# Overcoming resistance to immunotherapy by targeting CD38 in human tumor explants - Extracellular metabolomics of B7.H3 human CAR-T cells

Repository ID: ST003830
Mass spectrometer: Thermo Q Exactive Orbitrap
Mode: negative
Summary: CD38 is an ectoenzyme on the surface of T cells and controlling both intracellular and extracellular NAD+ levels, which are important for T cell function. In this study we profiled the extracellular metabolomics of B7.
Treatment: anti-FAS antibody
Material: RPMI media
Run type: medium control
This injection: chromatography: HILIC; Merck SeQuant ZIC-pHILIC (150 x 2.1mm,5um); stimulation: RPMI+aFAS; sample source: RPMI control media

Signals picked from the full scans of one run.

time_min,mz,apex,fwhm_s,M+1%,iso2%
2.19,163.076,2.6e5,7,-,-
2.19,215.082,2.5e5,6,-,-
2.19,317.114,2.4e5,24,-,-
2.21,372.156,2.4e6,7,22,-
2.21,245.129,1.5e6,6,-,-
2.21,152.108,1.2e6,5,-,-
2.21,174.056,1.1e6,8,-,-
2.21,372.100,8.8e5,5,-,-
2.21,231.589,7.7e5,5,-,-
2.21,203.557,5.2e5,5,-,-
2.21,408.123,4.9e5,5,-,-
2.21,236.092,4.7e5,9,-,-
2.21,171.067,4.5e5,7,-,-
2.21,571.150,4.3e5,6,-,-
2.21,213.124,4.3e5,13,-,-
2.21,151.984,3.8e5,10,-,-
2.21,170.118,3.8e5,8,-,-
2.21,462.286,3.4e5,3,-,-
2.21,477.116,3.1e5,21,-,-
2.21,512.268,3.0e5,8,-,-
2.21,185.027,3.0e5,12,-,-
2.21,230.639,2.7e5,5,-,-
2.21,339.156,2.3e5,7,-,-
2.21,321.072,2.3e5,7,-,-
2.23,588.176,8.6e5,5,22,-
2.23,202.108,3.9e5,29,-,-
2.23,237.087,3.3e5,18,-,-
2.23,79.957,3.3e5,9,-,-
2.23,474.077,2.6e5,7,-,-
2.23,238.127,2.5e5,8,-,-
2.23,178.051,2.4e5,15,-,-
2.25,136.053,6.6e5,5,-,-
2.25,135.050,6.0e5,12,-,-
2.25,154.022,4.6e5,10,-,-
2.25,153.029,4.2e5,7,-,-
2.25,207.012,2.4e5,13,-,-
2.27,391.081,1.2e6,9,21,-
2.27,407.076,5.2e5,10,-,-
2.27,155.027,4.8e5,10,-,-
2.29,116.928,6.7e5,125,-,-
2.29,153.016,3.1e5,7,-,-
2.31,226.017,1.5e6,10,-,-
2.31,232.924,7.5e5,7,-,-
2.31,138.056,5.9e5,17,-,-
2.31,184.097,3.4e5,30,-,-
2.32,259.033,1.2e6,24,12,-
2.32,336.976,6.9e5,24,23,-
2.32,229.022,6.0e5,23,-,-
2.32,122.024,4.0e5,34,-,-
2.32,135.063,3.5e5,25,-,-
2.32,150.039,2.8e5,25,-,-
2.32,198.040,2.4e5,14,-,-
2.34,136.053,8.5e5,9,12,-
2.34,144.045,8.4e5,10,10,-
2.36,112.985,1.6e6,6,-,-
2.36,149.060,6.6e5,22,-,-
2.36,162.960,4.5e5,65,-,-
2.36,112.040,3.9e5,34,-,-
2.36,108.045,3.0e5,22,-,-
2.36,267.098,2.8e5,27,-,-
2.36,232.064,2.8e5,30,-,-
2.38,150.043,7.5e5,24,-,-
2.38,145.014,5.7e5,13,-,-
2.38,491.105,5.4e5,22,-,-
2.38,133.041,4.9e5,25,-,-
2.38,497.092,4.1e5,21,-,-
2.38,115.003,3.1e5,18,-,-
2.38,419.002,2.9e5,22,-,-
2.38,191.082,2.9e5,18,-,-
2.38,106.017,2.8e5,23,-,-
2.38,134.048,2.5e5,22,-,-
2.40,253.046,9.4e5,22,-,-
2.40,137.035,5.5e5,31,-,-
2.40,152.035,5.3e5,18,-,-
2.44,116.907,1.3e6,6,-,-
2.46,176.071,2.1e6,24,14,-
2.46,135.061,9.2e5,23,-,-
2.46,136.053,8.9e5,6,-,-
2.46,167.046,7.8e5,27,-,-
2.46,105.045,3.5e5,28,-,-
2.46,140.035,2.7e5,23,-,-
2.48,125.024,2.4e6,12,9,-
2.48,199.007,1.4e6,14,12,-
2.48,135.051,6.2e5,6,-,-
2.50,228.033,5.4e5,20,-,-
2.50,182.082,3.7e5,30,-,-
2.52,116.907,2.2e6,7,-,-
2.52,149.001,2.0e6,12,5,-
2.52,118.904,1.9e6,12,-,-
2.52,162.894,8.2e5,9,-,-
2.52,160.897,7.8e5,10,-,-
2.52,120.901,6.9e5,10,-,-
2.52,347.018,2.8e5,24,-,-
2.52,137.024,2.8e5,17,-,-
2.52,188.939,2.4e5,57,-,-
2.52,164.891,2.4e5,13,-,-
2.52,143.035,2.3e5,23,-,-
2.54,232.924,5.9e5,6,-,-
2.56,136.053,5.3e5,7,-,-
2.56,138.019,3.8e5,19,-,-
2.56,135.045,2.4e5,61,-,-
2.58,171.012,2.1e6,14,10,-
2.58,169.098,4.2e5,248,-,-
2.59,92.021,3.9e5,10,-,-
2.59,374.004,2.3e5,19,-,-
2.61,74.991,3.5e5,12,-,-
2.63,241.073,5.9e5,16,-,-
2.63,192.057,2.3e5,10,-,-
2.65,85.029,3.8e5,30,-,-
2.65,169.014,2.4e5,14,-,-
2.67,165.055,5.7e5,20,-,-
2.67,239.019,5.6e5,15,-,-
2.69,194.905,9.2e5,43,-,-
2.69,192.075,2.9e5,23,-,-
2.69,143.071,2.6e5,49,-,-
2.71,83.014,5.3e5,10,-,-
2.73,135.945,2.5e6,156,-,-
2.73,129.019,1.9e6,21,6,-
2.73,232.924,1.5e6,5,-,-
2.73,74.025,7.4e5,27,-,-
2.73,131.071,6.8e5,24,-,-
2.73,310.901,4.7e5,3,-,-
2.73,214.048,4.3e5,21,-,-
2.73,179.046,4.3e5,35,-,-
2.73,321.091,4.3e5,24,26,-
2.73,194.939,3.1e5,5,-,-
2.73,172.098,2.7e5,36,-,-
2.73,174.954,2.4e5,5,-,-
2.75,154.998,9.1e5,12,-,-
2.75,200.092,4.3e5,24,-,-
2.75,393.041,3.3e5,15,-,-
2.75,301.056,2.3e5,17,-,-
2.79,139.007,1.6e6,9,-,-
2.79,217.035,5.4e5,14,-,-
2.79,209.093,3.3e5,17,-,-
2.83,153.067,7.5e5,29,-,-
2.83,154.947,6.5e5,23,-,-
2.83,223.072,4.2e5,27,-,-
2.83,292.891,3.7e5,9,-,-
2.83,241.119,2.6e5,26,-,-
2.83,298.913,2.6e5,86,-,-
2.83,185.045,2.3e5,25,-,-
2.85,139.007,2.2e6,6,4,4
2.85,226.017,2.0e6,10,-,-
2.85,242.012,1.3e6,12,8,-
2.85,144.030,1.0e6,16,-,-
2.85,212.056,4.8e5,24,-,-
2.85,211.072,4.6e5,31,-,-
2.85,122.967,3.9e5,56,-,-
2.85,204.051,2.7e5,17,-,-
2.87,84.009,6.8e5,21,-,-
2.87,115.040,3.2e5,21,-,-
2.87,454.089,3.0e5,20,26,-
2.88,158.082,2.0e6,27,8,-
2.88,105.019,7.3e5,12,-,-
2.88,209.045,5.5e5,21,-,-
2.88,136.040,4.6e5,20,-,-
2.88,193.062,3.7e5,19,-,-
2.88,163.051,3.3e5,30,-,-
2.90,109.029,6.4e5,10,-,-
2.90,198.954,5.4e5,165,-,-
2.90,310.901,3.8e5,7,-,-
2.90,194.049,2.8e5,20,-,-
2.94,87.008,7.4e5,12,-,-
2.94,247.045,3.0e5,19,-,-
2.96,181.061,9.7e5,31,-,-
2.96,116.035,8.2e5,12,-,-
2.96,225.051,5.7e5,17,-,-
2.96,178.042,3.2e5,10,-,-
2.96,225.040,2.5e5,36,-,-
2.98,249.087,2.6e5,25,-,-
3.00,91.055,2.8e5,17,-,-
3.02,125.035,2.3e6,14,6,-
3.02,123.056,2.0e6,21,8,-
3.02,241.082,1.1e6,15,12,-
3.02,200.032,7.4e5,17,-,-
3.02,144.045,7.3e5,18,-,-
3.02,156.066,4.2e5,24,-,-
3.02,172.025,4.1e5,15,-,-
3.02,142.051,3.4e5,16,-,-
3.02,209.009,3.2e5,10,-,-
3.02,203.001,3.0e5,13,-,-
3.02,197.009,2.6e5,12,-,-
3.04,209.056,1.0e6,39,-,-
3.04,258.007,4.1e5,10,-,-
3.04,357.061,4.0e5,14,21,-
3.04,247.028,3.4e5,9,-,-
3.04,188.092,3.1e5,27,-,-
3.04,126.002,3.0e5,17,-,-
3.04,297.025,2.7e5,10,-,-
3.06,423.122,8.0e5,29,23,-
3.06,293.106,3.7e5,17,16,-
3.06,595.138,2.7e5,12,-,-
3.08,188.035,9.6e5,16,-,-
3.08,186.040,3.5e5,17,-,-
3.08,211.057,2.6e5,17,-,-
3.10,165.078,6.7e5,14,-,-
3.10,320.125,2.4e5,31,-,-
3.12,365.081,4.1e5,16,-,-
3.12,777.182,2.6e5,14,-,-
3.14,195.041,5.1e5,20,-,-
3.15,682.210,6.4e5,15,46,-
3.15,162.056,4.3e5,17,-,-
3.15,95.025,2.3e5,17,-,-
3.17,111.008,1.9e6,3,-,-
3.17,328.151,1.5e6,30,15,-
3.17,123.902,4.4e5,38,-,-
3.17,177.018,4.0e5,15,-,-
3.17,245.092,4.0e5,17,-,-
3.17,354.029,4.0e5,15,-,-
3.17,205.035,3.6e5,22,-,-
3.17,648.999,2.9e5,16,36,-
3.17,162.903,2.3e5,10,-,-
3.19,154.014,1.6e6,10,9,-
3.19,176.038,9.6e5,17,-,-
3.19,415.023,7.3e5,15,27,-
3.19,391.004,7.2e5,16,27,-
3.19,161.045,6.3e5,17,-,-
3.19,88.264,6.0e5,15,-,-
3.19,80.012,4.5e5,247,-,-
3.19,165.019,4.2e5,164,-,-
3.21,248.973,2.7e5,196,-,-
3.23,117.055,2.6e6,9,-,-
3.23,198.040,6.4e5,23,-,-
3.23,110.024,5.7e5,16,-,-
3.23,526.185,4.2e5,35,25,-
3.23,154.051,2.7e5,75,-,-
3.23,285.025,2.6e5,14,-,-
3.23,233.045,2.3e5,14,-,-
3.25,232.924,1.3e6,7,-,-
3.25,705.160,1.2e6,16,40,12
3.25,199.024,4.6e5,31,-,-
3.25,79.957,3.6e5,14,-,-
3.25,310.901,3.1e5,12,-,-
3.25,292.891,2.6e5,9,-,-
3.25,214.035,2.6e5,15,-,-
3.25,256.046,2.5e5,21,-,-
3.27,83.014,1.9e6,10,-,-
3.27,132.056,3.7e5,7,-,-
3.27,226.017,3.3e5,14,-,-
3.31,369.043,3.8e5,32,-,-
3.33,565.122,2.6e5,29,-,-
3.35,257.030,9.8e5,14,-,-
3.35,223.024,7.1e5,20,-,-
3.37,189.067,1.0e6,30,-,-
3.37,379.143,6.3e5,32,19,-
3.37,300.108,2.3e5,21,-,-
3.39,242.012,6.0e5,13,-,-
3.39,258.920,4.8e5,113,-,-
3.39,264.087,4.5e5,21,19,-
3.39,238.072,2.7e5,16,-,-
3.40,166.998,2.3e6,14,8,-
3.40,144.066,5.8e5,24,-,-
3.40,203.002,3.4e5,14,-,-
3.40,71.014,3.1e5,49,-,-
3.42,106.041,1.5e6,106,-,-
3.42,135.030,1.1e6,10,-,-
3.42,232.064,4.9e5,23,20,-
3.44,132.056,6.1e5,13,-,-
3.44,217.035,5.2e5,16,-,-
3.44,161.009,4.0e5,12,-,-
3.46,117.019,5.9e5,17,-,-
3.46,124.991,5.9e5,12,-,-
3.46,168.030,3.8e5,17,-,-
3.48,292.891,3.1e5,10,-,-
3.48,139.076,2.9e5,13,-,-
3.50,247.543,2.4e5,27,-,-
3.52,145.052,6.8e5,45,-,-
3.52,121.052,5.3e5,14,-,-
3.52,268.094,4.9e5,22,12,-
3.52,136.051,3.6e5,19,-,-
3.52,218.996,2.6e5,14,-,-
3.52,108.020,2.5e5,12,-,-
3.56,119.035,2.9e5,41,-,-
3.58,348.120,2.8e5,33,-,-
3.60,87.045,1.6e6,20,-,-
3.60,255.088,1.4e6,22,-,-
3.60,284.041,4.0e5,19,-,-
3.60,200.056,2.9e5,31,-,-
3.60,147.030,2.7e5,23,-,-
3.62,227.067,9.3e5,16,12,-
3.62,193.061,6.5e5,30,-,-
3.62,203.019,5.3e5,17,-,-
3.62,299.040,2.9e5,23,-,-
3.62,313.056,2.3e5,28,-,-
3.64,126.019,3.9e5,22,-,-
3.64,325.020,2.5e5,16,-,-
3.68,232.924,2.0e6,5,-,-
3.68,111.056,6.4e5,17,-,-
3.68,243.050,6.0e5,21,-,-
3.68,370.868,5.9e5,7,-,-
3.68,292.891,5.5e5,7,-,-
3.68,124.004,3.1e5,6,-,-
3.68,212.002,2.6e5,13,-,-
3.68,174.954,2.3e5,8,-,-
3.70,147.066,3.2e5,20,-,-
3.70,165.055,3.1e5,16,-,-
3.70,350.017,3.1e5,13,-,-
3.72,178.047,2.2e6,25,18,-
3.72,109.040,1.0e6,52,-,-
3.72,82.030,2.4e5,20,-,-
3.73,357.101,2.2e6,31,18,-
3.73,211.072,1.9e6,15,12,-
3.73,145.014,1.9e6,30,7,-
3.73,194.045,1.3e6,14,-,-
3.73,138.056,1.2e6,20,9,-
3.73,166.051,1.1e6,16,-,-
3.73,345.126,6.1e5,10,21,-
3.73,210.088,3.5e5,31,-,-
3.73,225.051,2.5e5,26,-,-
3.73,398.090,2.5e5,12,-,-
3.75,204.033,2.2e6,20,9,-
3.75,115.003,6.9e5,31,-,-
3.75,126.056,5.9e5,22,-,-
3.75,149.047,4.7e5,20,-,-
3.75,122.061,4.3e5,14,-,-
3.75,221.030,3.9e5,29,-,-
3.75,190.048,3.4e5,12,-,-
3.77,306.079,2.6e5,10,-,-
3.79,154.014,2.1e6,16,-,-
3.79,73.029,9.9e5,10,-,-
3.79,124.004,7.4e5,10,-,-
3.79,248.997,5.8e5,17,-,-
3.79,83.014,3.8e5,12,-,-
3.79,359.042,3.7e5,9,-,-
3.81,177.022,1.3e6,20,-,-
3.81,203.002,3.7e5,17,-,-
3.81,141.019,3.2e5,18,-,-
3.81,251.912,2.3e5,15,-,-
3.83,247.045,4.8e5,28,-,-
3.83,232.119,4.6e5,34,-,-
3.83,158.028,2.4e5,21,-,-
3.85,228.051,9.3e5,35,-,-
3.87,99.009,2.3e6,13,5,-
3.87,232.924,1.1e6,7,-,-
3.87,132.056,6.0e5,5,-,-
3.87,204.051,3.5e5,27,-,-
3.89,218.066,7.3e5,13,-,-
3.89,125.035,5.4e5,22,-,-
3.89,155.035,2.6e5,60,-,-
3.91,164.035,3.8e5,28,-,-
3.91,128.017,2.6e5,20,-,-
3.93,166.054,2.0e6,250,-,-
3.93,76.970,1.7e6,289,-,-
3.93,151.051,1.7e6,62,-,-
3.93,175.024,1.4e6,21,7,-
3.93,180.030,9.0e5,29,-,-
3.93,185.009,8.0e5,18,-,-
3.93,194.049,5.6e5,18,-,-
3.93,334.095,3.1e5,29,-,-
3.93,198.991,2.8e5,13,-,-
3.95,232.924,2.3e6,5,-,-
3.95,154.947,9.5e5,5,-,-
3.95,310.901,8.1e5,8,-,-
3.95,370.869,7.2e5,10,-,-
3.95,292.891,5.2e5,14,-,-
3.95,194.939,4.9e5,5,-,-
3.95,173.957,4.1e5,5,-,-
3.95,233.924,4.0e5,9,-,-
3.95,224.020,4.0e5,14,-,-
3.95,291.097,3.7e5,36,-,-
3.95,174.077,3.3e5,30,-,-
3.95,277.056,3.3e5,21,-,-
3.95,474.136,3.2e5,13,-,-
3.95,297.084,2.4e5,42,-,-
4.00,589.161,1.1e6,25,39,-
4.00,157.077,9.3e5,30,-,-
4.00,248.056,3.8e5,17,-,-
4.00,241.046,3.6e5,24,-,-
4.00,195.113,2.4e5,16,-,-
4.02,95.980,1.2e6,277,-,-
4.02,182.045,9.5e5,30,-,-
4.02,247.033,9.2e5,30,15,-
4.02,136.040,6.1e5,36,-,-
4.02,131.036,5.7e5,56,-,-
4.02,122.048,4.4e5,30,-,-
4.02,196.025,4.1e5,29,-,-
4.02,188.035,2.4e5,18,-,-
4.06,127.003,1.8e6,22,7,-
4.06,333.091,1.8e6,35,-,-
4.06,169.061,1.8e6,25,8,-
4.06,186.040,6.1e5,22,-,-
4.06,93.046,4.9e5,29,-,-
4.06,355.074,4.6e5,23,-,-
4.06,400.112,4.0e5,35,-,-
4.06,383.091,3.9e5,37,-,-
4.06,116.050,2.7e5,16,-,-
4.08,212.002,1.8e6,15,-,-
4.08,115.040,1.4e6,27,-,-
4.08,133.040,1.0e6,31,-,-
4.08,354.987,5.6e5,24,-,-
4.08,188.092,3.6e5,32,-,-
4.08,429.027,3.5e5,31,-,-
4.08,135.031,3.3e5,16,-,-
4.08,229.083,3.1e5,18,-,-
4.08,455.023,3.0e5,30,-,-
4.08,217.023,2.6e5,23,-,-
4.10,158.045,5.5e5,23,-,-
4.10,258.061,4.0e5,29,-,-
4.10,123.061,3.3e5,29,-,-
